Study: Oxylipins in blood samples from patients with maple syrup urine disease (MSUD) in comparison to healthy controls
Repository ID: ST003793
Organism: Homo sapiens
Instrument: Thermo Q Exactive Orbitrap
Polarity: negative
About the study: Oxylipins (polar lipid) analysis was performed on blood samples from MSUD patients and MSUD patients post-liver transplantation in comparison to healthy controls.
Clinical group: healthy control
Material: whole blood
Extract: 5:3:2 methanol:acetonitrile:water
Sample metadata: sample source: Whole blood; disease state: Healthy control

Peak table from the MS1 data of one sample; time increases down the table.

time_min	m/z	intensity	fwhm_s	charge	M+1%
0.76	261.073	1.2e5	5	-	-
0.76	126.935	1.2e5	5	-	-
0.76	452.875	1.1e5	4	-	-
0.76	288.950	1.0e5	3	-	-
0.76	304.906	1.0e5	4	-	-
0.76	136.916	1.0e5	3	-	-
0.76	140.045	8.8e4	4	-	-
0.76	315.042	4.4e5	5	1	18
0.76	170.892	3.1e5	5	-	-
0.76	654.124	2.8e5	4	-	-
0.76	474.923	2.0e5	4	-	-
0.76	300.049	1.8e5	3	-	-
0.76	199.001	1.6e5	4	-	-
0.76	349.054	1.2e5	2	-	-
0.76	444.033	1.1e5	3	-	-
0.76	227.984	1.0e5	4	-	-
0.76	149.008	1.0e5	3	-	-
0.76	243.027	8.5e4	2	-	-
0.77	211.001	5.0e5	6	-	-
0.77	305.069	4.6e5	5	2	18
0.77	348.998	4.5e5	5	-	-
0.77	379.972	4.1e5	5	-	-
0.77	308.081	4.0e5	7	-	-
0.77	232.902	4.0e5	4	-	-
0.77	482.974	3.6e5	4	1	26
0.77	241.012	3.6e5	5	-	-
0.77	479.929	3.5e5	4	-	-
0.77	692.042	3.2e5	4	1	28
0.77	404.055	3.1e5	4	-	-
0.77	162.841	2.4e5	6	-	-
0.77	367.010	2.3e5	6	-	-
0.77	216.928	2.1e5	5	-	-
0.77	467.000	2.0e5	4	-	-
0.77	164.839	1.8e5	4	-	-
0.77	476.075	1.7e5	3	-	-
0.77	198.808	1.5e5	5	-	-
0.77	159.113	1.5e5	4	-	-
0.77	558.064	1.4e5	4	-	-
0.77	497.044	1.4e5	7	-	-
0.77	588.075	1.3e5	5	-	-
0.77	674.041	1.3e5	5	-	-
0.77	175.027	1.3e5	4	-	-
0.77	321.966	1.3e5	4	-	-
0.77	159.893	1.2e5	4	-	-
0.77	160.892	1.2e5	4	-	-
0.77	636.123	1.0e5	3	-	-
0.77	190.038	1.0e5	3	-	-
0.77	148.963	9.1e4	4	-	-
0.77	461.082	5.0e5	4	-	-
0.77	194.946	4.9e5	4	-	-
0.77	639.130	4.4e5	4	-	-
0.77	411.043	3.4e5	5	-	-
0.77	687.034	2.1e5	4	-	-
0.77	162.892	1.7e5	6	-	-
0.77	621.130	1.7e5	4	-	-
0.77	266.967	1.7e5	3	-	-
0.77	429.011	1.6e5	5	-	-
0.77	289.033	1.5e5	3	-	-
0.77	112.039	1.5e5	4	-	-
0.77	306.835	1.3e5	3	-	-
0.77	646.073	1.3e5	2	-	-
0.77	747.076	1.3e5	3	-	-
0.77	114.055	1.3e5	5	-	-
0.77	313.053	1.3e5	3	-	-
0.77	517.038	1.2e5	3	-	-
0.77	614.145	1.2e5	5	-	-
0.77	477.077	1.2e5	3	-	-
0.77	658.067	1.2e5	2	-	-
0.77	384.911	1.1e5	4	-	-
0.77	318.512	1.1e5	3	-	-
0.77	157.097	1.1e5	4	-	-
0.77	206.869	1.0e5	3	-	-
0.77	124.990	1.0e5	3	-	-
0.78	134.046	3.9e5	8	-	-
0.78	163.027	3.2e5	5	-	-
0.78	152.011	2.2e5	4	-	-
0.78	695.087	2.0e5	4	-	-
0.78	158.924	1.9e5	5	-	-
0.78	216.918	1.6e5	5	-	-
0.78	411.031	1.3e5	4	-	-
0.78	399.010	1.2e5	3	-	-
0.78	161.011	1.1e5	5	-	-
0.78	198.917	1.0e5	3	-	-
0.78	155.045	9.0e4	3	-	-
0.78	156.915	7.8e4	4	-	-
0.78	196.894	6.5e4	3	-	-
0.78	266.956	4.5e5	5	-	-
0.78	193.815	3.0e5	6	-	-
0.78	349.005	3.0e5	6	-	-
0.78	285.989	2.5e5	8	-	-
0.78	154.918	2.1e5	6	-	-
0.78	380.016	2.0e5	4	-	-
0.78	400.886	1.9e5	3	-	-
0.78	246.941	1.8e5	6	-	-
0.78	371.002	1.7e5	5	-	-
0.78	232.893	1.6e5	4	-	-
0.78	329.031	1.2e5	5	-	-
0.78	594.999	1.2e5	3	-	-
0.78	136.963	1.0e5	5	-	-
0.78	154.008	1.0e5	2	-	-
